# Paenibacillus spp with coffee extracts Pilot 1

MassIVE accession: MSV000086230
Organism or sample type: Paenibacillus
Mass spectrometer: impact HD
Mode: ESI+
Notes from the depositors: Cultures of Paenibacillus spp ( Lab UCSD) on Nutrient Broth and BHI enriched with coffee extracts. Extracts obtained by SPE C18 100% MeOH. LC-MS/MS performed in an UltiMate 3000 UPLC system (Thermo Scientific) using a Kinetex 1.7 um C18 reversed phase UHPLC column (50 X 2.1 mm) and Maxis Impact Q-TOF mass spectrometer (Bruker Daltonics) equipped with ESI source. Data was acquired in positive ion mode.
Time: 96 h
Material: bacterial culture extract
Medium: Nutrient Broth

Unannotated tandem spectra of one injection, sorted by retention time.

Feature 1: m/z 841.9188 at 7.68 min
409.2597;1% 525.3502;2% 525.8472;1% 801.5414;1%
823.0629;1% 823.3041;2% 823.5515;2% 838.3228;2%
838.5668;2% 841.9180;100%

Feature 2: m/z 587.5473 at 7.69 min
104.9568;7% 175.0066;2% 176.0394;3% 184.8633;2%
186.9698;6% 254.9647;2% 519.2569;19% 520.2604;4%
585.4676;2% 587.5471;100%

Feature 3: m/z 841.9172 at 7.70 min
496.3262;2% 801.5399;1% 823.0540;1% 823.7981;2%
838.0696;2% 838.3069;2% 838.5653;3% 838.8167;1%
839.5460;2% 841.9163;100%

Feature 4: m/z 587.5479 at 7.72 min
104.9564;6% 166.9818;3% 175.0085;3% 176.0422;5%
184.8651;5% 186.9714;6% 268.9849;2% 519.2581;26%
520.2634;7% 587.5466;100%

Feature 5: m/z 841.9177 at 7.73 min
496.3229;2% 554.3703;1% 801.7996;1% 823.3110;2%
823.5591;2% 823.8081;2% 838.0690;2% 838.3212;1%
839.5453;1% 841.9161;100%

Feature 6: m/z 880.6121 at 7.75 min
841.9166;13% 860.2579;11% 860.9321;70% 861.2670;72%
861.5995;41% 861.9315;20% 876.6071;21% 876.9434;11%
877.2792;11% 880.6121;100%

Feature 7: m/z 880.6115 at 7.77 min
841.9167;14% 860.5955;14% 860.9265;61% 861.2656;88%
861.5971;56% 861.9365;31% 862.2701;10% 876.6086;13%
876.9357;10% 880.6138;100%

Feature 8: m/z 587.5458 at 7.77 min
104.9555;4% 172.9520;3% 175.0096;3% 176.0389;3%
184.8637;6% 186.9697;5% 254.9619;4% 519.2578;16%
520.2568;7% 587.5467;100%

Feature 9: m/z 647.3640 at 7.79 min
104.9565;12% 172.9549;6% 176.0385;6% 186.9708;10%
228.9621;4% 266.8728;5% 608.4188;22% 609.4260;11%
645.5563;6% 647.3647;100%

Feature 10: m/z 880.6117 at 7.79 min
841.5808;9% 841.9153;10% 860.9308;59% 861.2621;69%
861.5975;48% 861.9315;23% 862.2657;13% 876.6072;13%
876.9533;11% 880.6112;100%

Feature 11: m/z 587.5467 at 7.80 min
104.9568;6% 172.9552;2% 175.0098;3% 176.0414;3%
184.8638;3% 186.9705;5% 226.8557;2% 519.2608;18%
520.2659;6% 587.5476;100%

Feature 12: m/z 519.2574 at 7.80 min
104.9567;11% 123.0835;4% 176.0424;2% 184.8631;5%
186.9705;7% 444.3745;4% 446.3909;2% 517.3783;2%
517.4575;2% 519.2579;100%

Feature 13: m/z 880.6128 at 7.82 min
838.3133;11% 860.5953;14% 860.9327;57% 861.2655;67%
861.5992;58% 861.9350;22% 862.2676;12% 876.6145;13%
876.9434;16% 880.6123;100%

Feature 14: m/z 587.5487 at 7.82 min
104.9560;3% 172.9514;2% 175.0103;2% 176.0411;7%
184.8647;4% 186.9711;12% 519.2554;20% 520.2614;8%
585.4440;3% 587.5477;100%

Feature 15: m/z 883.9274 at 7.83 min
841.9157;17% 860.9304;61% 861.2656;92% 861.6002;62%
861.9341;32% 880.2791;51% 880.6115;100% 880.9481;69%
881.2815;40% 881.6168;17%

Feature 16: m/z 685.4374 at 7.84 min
104.9566;1% 172.9522;1% 186.9713;1% 254.9667;1%
519.2582;4% 520.2612;1% 608.4197;1% 647.3607;1%
666.2134;1% 685.4371;100%

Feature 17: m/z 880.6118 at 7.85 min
838.0662;8% 860.5897;9% 860.9270;55% 861.2672;65%
861.6007;44% 861.9334;24% 862.2692;10% 876.6069;10%
876.9444;8% 880.6118;100%

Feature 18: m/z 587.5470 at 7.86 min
104.9560;7% 172.9541;3% 184.8647;7% 186.9719;5%
254.9671;3% 519.2568;26% 520.2614;8% 585.4450;5%
585.5325;3% 587.5480;100%

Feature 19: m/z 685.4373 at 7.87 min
104.9563;1% 172.9544;1% 186.9673;1% 254.9663;1%
519.2589;4% 520.2641;1% 608.4172;1% 647.3630;1%
685.4368;100%

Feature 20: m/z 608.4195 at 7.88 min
104.9569;7% 172.9510;2% 175.0072;2% 176.0421;2%
184.8650;3% 186.9718;5% 214.9437;2% 235.9658;2%
605.4249;2% 608.4205;100%

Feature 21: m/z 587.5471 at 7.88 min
104.9568;8% 172.9526;3% 175.0090;2% 176.0410;3%
186.9688;11% 519.2571;24% 520.2615;6% 585.4496;3%
585.5206;3% 587.5477;100%

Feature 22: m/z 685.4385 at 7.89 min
104.9556;1% 186.9713;1% 268.9837;1% 519.2558;4%
520.2625;1% 608.4258;1% 665.9470;1% 666.4504;1%
685.4386;100%

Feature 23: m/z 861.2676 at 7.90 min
409.2554;2% 438.2783;2% 612.4193;2% 823.5568;2%
841.5841;9% 841.9203;13% 842.2537;9% 842.5895;4%
842.9193;2% 861.2666;100%

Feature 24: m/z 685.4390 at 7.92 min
104.9560;1% 184.8639;1% 186.9712;1% 228.9651;1%
268.9843;1% 519.2568;3% 520.2586;1% 647.3642;1%
683.4290;1% 685.4385;100%

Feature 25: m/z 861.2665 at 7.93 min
409.2602;2% 438.2849;2% 467.3039;2% 496.3291;2%
496.8322;1% 841.5870;9% 841.9182;12% 842.2545;8%
842.5840;5% 861.2664;100%

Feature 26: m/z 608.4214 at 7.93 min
104.9564;20% 172.9534;8% 176.0391;5% 184.8643;9%
186.9701;13% 228.9628;6% 268.9810;6% 323.1495;5%
605.4086;5% 608.4205;100%

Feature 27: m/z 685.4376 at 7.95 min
104.9567;1% 184.8646;1% 186.9700;2% 519.2586;3%
520.2633;1% 683.4224;1% 685.4370;100%

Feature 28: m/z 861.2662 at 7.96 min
409.2557;2% 496.3237;2% 554.3637;2% 823.3098;1%
841.5864;10% 841.9168;9% 842.2489;6% 842.5811;3%
842.9182;2% 861.2649;100%

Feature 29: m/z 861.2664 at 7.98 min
467.3033;2% 496.3276;2% 525.3442;2% 583.3943;2%
841.5807;9% 841.9200;9% 842.2499;7% 842.5842;3%
842.9197;2% 861.2658;100%

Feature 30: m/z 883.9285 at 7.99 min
860.9277;51% 861.2665;65% 861.5988;51% 861.9359;24%
862.2739;9% 880.2760;66% 880.6146;100% 880.9479;82%
881.2843;45% 881.6165;19%

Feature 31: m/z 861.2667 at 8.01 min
409.2552;1% 438.2795;1% 467.3053;2% 816.3078;1%
841.5850;7% 841.9191;7% 842.2504;3% 842.5889;3%
842.9260;1% 861.2660;100%

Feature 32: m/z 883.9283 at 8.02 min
860.9335;54% 861.2667;70% 861.5995;42% 861.9339;30%
862.2692;9% 880.2789;61% 880.6143;100% 880.9479;74%
881.2827;39% 881.6170;18%

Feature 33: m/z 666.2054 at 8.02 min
186.9708;27% 254.9651;21% 268.9817;18% 519.2588;60%
651.4414;19% 651.6914;19% 662.6995;41% 662.9520;45%
663.1962;39% 666.2061;100%

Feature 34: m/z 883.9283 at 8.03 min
860.9313;51% 861.2653;71% 861.5992;51% 861.9324;30%
862.2705;12% 880.2794;68% 880.6129;100% 880.9480;78%
881.2818;41% 881.6148;17%

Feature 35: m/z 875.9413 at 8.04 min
438.2803;9% 447.2831;8% 838.0710;10% 861.2693;14%
872.3184;11% 872.5609;11% 872.8174;9% 874.0847;11%
874.3388;22% 875.9387;100%

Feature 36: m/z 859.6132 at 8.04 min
496.3268;24% 525.3473;24% 812.0576;22% 812.3027;33%
813.0527;25% 816.5494;29% 841.5842;70% 841.9185;100%
842.2521;58% 842.5884;24%

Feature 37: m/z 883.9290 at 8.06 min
860.9290;61% 861.2640;71% 861.5975;51% 861.9362;23%
862.2677;10% 880.2778;59% 880.6100;100% 880.9475;78%
881.2819;41% 881.6138;19%

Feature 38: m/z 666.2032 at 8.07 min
104.9555;19% 186.9700;44% 268.9830;20% 519.2574;73%
585.4478;17% 662.7017;19% 662.9545;37% 663.2111;15%
663.4586;21% 666.2034;100%

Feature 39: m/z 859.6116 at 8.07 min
409.2545;29% 438.2777;26% 467.3054;24% 496.3246;34%
812.5496;30% 812.7958;25% 841.5812;61% 841.9176;100%
842.2516;47% 842.5872;27%

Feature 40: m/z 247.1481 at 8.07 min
83.0192;7% 107.0244;14% 124.0544;100% 125.0583;8%
148.0575;23% 165.0856;16% 166.9784;7% 184.8660;7%
189.0897;4%

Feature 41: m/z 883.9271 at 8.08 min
860.9281;48% 861.2648;64% 861.5987;44% 861.9354;23%
862.2678;12% 880.2797;54% 880.6119;100% 880.9465;78%
881.2822;37% 881.6163;19%

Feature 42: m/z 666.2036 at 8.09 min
186.9725;25% 254.9662;21% 268.9814;23% 519.2579;52%
651.6961;22% 662.7023;15% 662.9484;38% 663.2014;27%
663.4523;21% 666.2053;100%

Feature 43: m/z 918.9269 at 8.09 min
860.5923;4% 860.9307;80% 861.2638;100% 861.5985;87%
861.9343;51% 862.2713;17% 862.6046;7% 894.9532;6%
895.2899;4% 895.9562;5%

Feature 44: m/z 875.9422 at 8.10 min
467.3064;8% 554.3663;8% 838.0696;12% 838.5677;7%
861.5876;8% 872.3094;7% 872.8110;13% 874.0959;7%
874.3423;15% 875.9416;100%

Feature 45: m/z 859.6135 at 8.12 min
467.3051;49% 554.3718;42% 812.2988;47% 812.5500;50%
812.8011;46% 813.0479;50% 816.5584;40% 841.5820;100%
841.9145;89% 842.2558;42%

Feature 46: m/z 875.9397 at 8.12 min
467.3042;10% 812.7934;10% 837.5707;9% 837.8134;11%
838.0660;12% 838.3125;13% 872.5650;12% 874.0921;12%
874.3420;36% 875.9388;100%

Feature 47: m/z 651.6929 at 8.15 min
104.9558;9% 176.0392;9% 186.9724;11% 254.9679;9%
268.9828;14% 409.2597;5% 519.2581;11% 525.3389;5%
585.4532;8% 651.6915;100%

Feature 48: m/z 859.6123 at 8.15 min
409.2574;72% 496.3235;47% 554.3661;60% 812.3044;54%
812.5511;52% 812.7993;70% 813.0519;53% 841.5794;100%
841.9241;67% 842.2512;52%

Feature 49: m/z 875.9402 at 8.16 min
409.2594;8% 467.3033;8% 827.0577;7% 838.0663;10%
860.9280;10% 872.3160;8% 872.5592;10% 872.8132;11%
874.3438;29% 875.9358;100%

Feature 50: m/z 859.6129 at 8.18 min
117.0576;59% 380.2382;52% 467.3043;97% 496.3226;88%
554.3715;79% 612.4107;62% 812.5530;100% 841.5715;73%
841.9190;83% 842.2541;60%

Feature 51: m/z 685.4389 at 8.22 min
685.4382;100%

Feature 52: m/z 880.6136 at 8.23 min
217.0835;5% 685.4396;6% 838.0717;5% 860.9303;37%
861.2656;51% 861.5997;34% 861.9347;18% 862.2703;8%
876.6168;6% 880.6135;100%

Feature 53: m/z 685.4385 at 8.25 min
685.4378;100%

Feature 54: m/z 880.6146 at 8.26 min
217.0843;7% 685.4424;4% 860.9320;31% 861.2675;52%
861.6006;34% 861.9351;17% 862.2708;8% 876.6147;4%
876.9453;5% 880.6142;100%

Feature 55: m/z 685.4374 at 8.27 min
685.4369;100%

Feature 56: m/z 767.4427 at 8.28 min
102.0918;5% 685.4368;100% 686.4399;47% 687.4428;13%
688.4438;2% 703.4458;1%

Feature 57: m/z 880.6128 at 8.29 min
217.0838;6% 685.4356;6% 838.0766;4% 860.9323;35%
861.2661;51% 861.5999;30% 861.9351;14% 862.2690;8%
876.9434;5% 880.6136;100%

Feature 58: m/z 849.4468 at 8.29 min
104.9559;3% 186.9710;5% 685.4373;100% 686.4409;47%
687.4432;11% 688.4431;2% 703.4507;1% 812.3046;1%
812.5472;1%

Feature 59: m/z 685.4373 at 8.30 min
685.4368;100%

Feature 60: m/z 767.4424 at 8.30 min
101.0346;1% 102.0914;8% 104.9561;2% 685.4367;100%
686.4401;52% 687.4440;13% 688.4434;2% 703.4476;2%
726.4660;1%
